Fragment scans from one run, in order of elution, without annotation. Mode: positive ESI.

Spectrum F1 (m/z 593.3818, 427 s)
104.1062[27],
135.1184[18],
200.1354[25],
260.1955[23],
268.2253[55],
269.2305[18],
277.1815[15],
285.1583[15],
319.1430[37],
340.2552[18],
382.2706[52],
383.2719[23],
434.2064[15],
467.3539[31],
495.3567[27],
496.3582[16],
544.3392[100],
545.3489[37]

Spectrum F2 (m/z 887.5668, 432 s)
135.1165[7],
140.0624[6],
162.0384[7],
185.1394[6],
283.0167[9],
339.2817[6],
341.3018[36],
362.2765[10],
442.2241[7],
605.7632[6],
625.5234[9],
627.5356[100],
628.5389[31],
629.5406[27],
630.5513[22],
797.3964[7],
838.4373[6],
854.4881[6]

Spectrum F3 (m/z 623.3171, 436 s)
109.0966[7],
117.0887[7],
176.9907[18],
177.9944[6],
203.0529[10],
247.2462[8],
265.0072[26],
283.0158[57],
341.3052[100],
342.3045[14],
357.0482[7],
370.7590[8],
381.2952[8],
443.2530[55],
444.2543[11],
461.2687[24],
540.0097[12],
623.3172[76]

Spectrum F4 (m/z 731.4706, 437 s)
172.0683[12],
184.0715[36],
200.1373[11],
237.1185[15],
268.2270[75],
269.2203[12],
337.2682[13],
339.2868[32],
340.2891[12],
341.3094[11],
382.2692[100],
383.2701[23],
392.2859[14],
450.3399[17],
467.3564[39],
495.3519[34],
589.5560[11],
639.2694[11]

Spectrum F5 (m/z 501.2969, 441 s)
195.0014[7],
327.2854[5],
341.3091[9],
443.2527[13],
461.2617[100],
462.2643[6]

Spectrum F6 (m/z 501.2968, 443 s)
341.3044[11],
443.2554[15],
461.2633[100],
462.2716[10],
477.2200[5]

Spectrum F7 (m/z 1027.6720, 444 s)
143.0683[5],
184.0699[7],
487.2822[5],
524.3699[19],
525.3727[5],
546.3479[100],
547.3546[16],
548.3454[8]

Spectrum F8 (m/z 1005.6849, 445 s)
104.1068[11],
524.3708[100],
525.3766[39],
526.3717[13],
546.3505[11],
547.3525[8],
881.4017[4]

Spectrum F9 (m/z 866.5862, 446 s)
83.0869[10],
104.1079[11],
230.0721[9],
265.2545[8],
266.2659[12],
295.1445[8],
339.3093[9],
437.3017[10],
487.2800[25],
546.3517[100],
547.3547[15],
548.3519[8],
603.5356[32],
604.5389[16],
605.5411[16],
606.5536[12],
607.5624[11],
749.4493[9]

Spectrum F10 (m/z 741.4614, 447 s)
109.0994[15],
120.0819[56],
163.1401[10],
184.0715[100],
191.0497[12],
207.1128[21],
279.1680[83],
303.0748[13],
306.2857[10],
309.2928[9],
320.1040[32],
321.1126[9],
338.1194[11],
341.3008[13],
527.1670[10],
551.4957[10],
603.5327[25],
605.5530[17]

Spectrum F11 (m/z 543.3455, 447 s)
99.0389[8],
104.1068[23],
104.1269[6],
123.0472[6],
181.0592[6],
184.0716[6],
185.0936[7],
233.2269[7],
264.0313[7],
267.2757[10],
339.2944[7],
413.6832[6],
440.2350[7],
487.2785[100],
488.2831[19],
506.3553[9],
522.5311[7],
543.3425[8]

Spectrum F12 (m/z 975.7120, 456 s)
104.1063[9],
466.3244[5],
508.3733[17],
509.3815[6],
510.2909[25],
510.3893[100],
511.3910[28]

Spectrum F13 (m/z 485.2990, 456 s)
176.9890[25],
190.9579[5],
341.2995[7],
427.2598[15],
445.2698[100],
446.2542[8],
472.7568[4],
479.2352[7]

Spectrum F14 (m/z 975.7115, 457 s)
184.0712[5],
208.1153[4],
293.1534[5],
445.2693[8],
508.3749[79],
509.3766[28],
510.2894[15],
510.3890[100],
510.5324[5],
511.2994[5],
511.3918[35],
520.5034[5],
596.4180[4],
668.9366[4],
699.3849[4],
941.0520[5]

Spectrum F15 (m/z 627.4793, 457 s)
109.1048[9],
110.0722[9],
136.0690[8],
138.0534[10],
164.9798[8],
184.0732[7],
185.0737[10],
195.0552[9],
264.2648[12],
265.2730[11],
281.2607[10],
299.1617[8],
321.2464[7],
323.1435[9],
325.2343[100],
326.2372[19],
326.2748[10],
361.1788[9]

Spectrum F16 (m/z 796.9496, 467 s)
138.0520[16],
168.0661[12],
184.0724[92],
322.0099[10],
339.2951[9],
366.1381[100],
367.1434[26],
421.8345[11],
520.5075[17],
585.5737[8],
604.5663[11],
606.5563[15],
608.5801[8],
656.5634[10],
697.3310[8],
709.5060[11],
779.7661[9],
794.5982[22]

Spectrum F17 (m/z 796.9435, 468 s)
138.0519[15],
168.0662[14],
184.0722[100],
204.0850[34],
272.1109[10],
303.1647[9],
366.1367[52],
366.1890[13],
520.4992[18],
605.5466[17],
606.5518[10],
607.5575[12],
608.5674[8],
655.5590[16],
735.5374[12],
770.3727[8],
793.5796[8],
794.6088[40]

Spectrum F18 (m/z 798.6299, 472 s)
138.0528[5],
168.0640[4],
184.0724[100],
195.0016[6],
204.0855[5],
264.2679[11],
366.1337[14],
520.5120[5],
798.6348[4]

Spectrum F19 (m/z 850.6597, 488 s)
135.1165[5],
184.0731[100],
331.2146[5],
425.8123[4],
481.3923[4],
503.7536[4],
577.5260[6],
605.5408[5],
641.5969[4],
662.6135[5],
673.3277[5],
790.5346[4],
808.0076[22],
809.0085[11],
848.4750[5]

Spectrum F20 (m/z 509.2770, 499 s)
155.1081[2],
184.0714[1],
254.1504[2],
307.1519[1],
320.1125[2],
321.2416[2],
340.9259[1],
347.2392[1],
369.2683[2],
376.2914[1],
394.1735[1],
433.2414[2],
453.2168[16],
488.3010[2],
504.3348[1],
507.2666[1],
507.3434[1],
509.2809[100]

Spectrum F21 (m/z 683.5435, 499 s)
87.0973[7],
109.1025[8],
118.0833[17],
126.0001[7],
184.0715[100],
185.0721[17],
186.0693[6],
187.0760[6],
194.1141[18],
195.0876[14],
236.9866[6],
264.2500[10],
296.1438[12],
327.2621[6],
353.2695[38],
354.2629[6],
496.4138[8],
509.2711[8]

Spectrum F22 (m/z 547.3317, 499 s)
263.0478[11],
319.1077[38],
320.1115[9],
375.1708[100],
376.1754[38],
393.1819[5],
431.2320[34],
432.2378[8],
487.3026[5],
488.2986[4],
509.2737[6],
531.2654[4]

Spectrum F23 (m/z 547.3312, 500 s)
263.0475[8],
319.1069[33],
320.1097[6],
375.1703[100],
376.1716[20],
393.1832[4],
431.2353[23],
432.2326[9],
487.2978[6],
509.2845[4]

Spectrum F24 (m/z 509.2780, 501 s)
184.0709[1],
319.1054[1],
320.1114[1],
376.1701[1],
377.1728[1],
397.1577[1],
453.2165[13],
454.2186[3],
471.2180[1],
509.2773[100]

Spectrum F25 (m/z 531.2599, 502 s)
97.0640[3],
159.0964[3],
197.0721[2],
221.0119[3],
264.2657[3],
269.1693[2],
278.1418[3],
341.2992[2],
356.3097[2],
375.1738[3],
376.1792[4],
389.2189[2],
446.3817[2],
487.3083[2],
499.2941[2],
511.2774[3],
528.0889[2],
531.2601[100]

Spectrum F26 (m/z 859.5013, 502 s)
184.0719[54],
283.0194[4],
531.2587[100],
532.2615[21],
549.2714[5],
856.7123[5]

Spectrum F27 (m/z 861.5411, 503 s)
184.0703[10],
531.2600[100],
532.2671[29],
549.2718[7],
603.5298[8]

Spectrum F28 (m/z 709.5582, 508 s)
184.0729[17],
219.1700[6],
353.2653[100],
354.2680[24],
379.2806[80],
380.2825[17],
528.4727[10],
652.4664[11]

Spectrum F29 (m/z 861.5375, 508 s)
133.0902[5],
184.0732[47],
185.0738[12],
509.2789[29],
527.2795[5],
531.2599[100],
532.2629[31],
533.2671[10],
549.2661[7],
603.5313[24],
605.5439[5],
857.7159[6],
858.7202[5],
859.5292[7]

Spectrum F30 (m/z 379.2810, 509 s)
105.0338[14],
179.0907[5],
204.0806[39],
222.0912[5],
232.0738[100],
233.0786[14],
250.0844[18],
251.0913[4]

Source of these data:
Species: Homo sapiens
Instrument: maXis
Material: sputum
Method: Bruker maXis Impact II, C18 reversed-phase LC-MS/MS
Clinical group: cystic fibrosis
Extract: ethyl acetate and methanol
Study: Longitudinal CF Sputum Samples
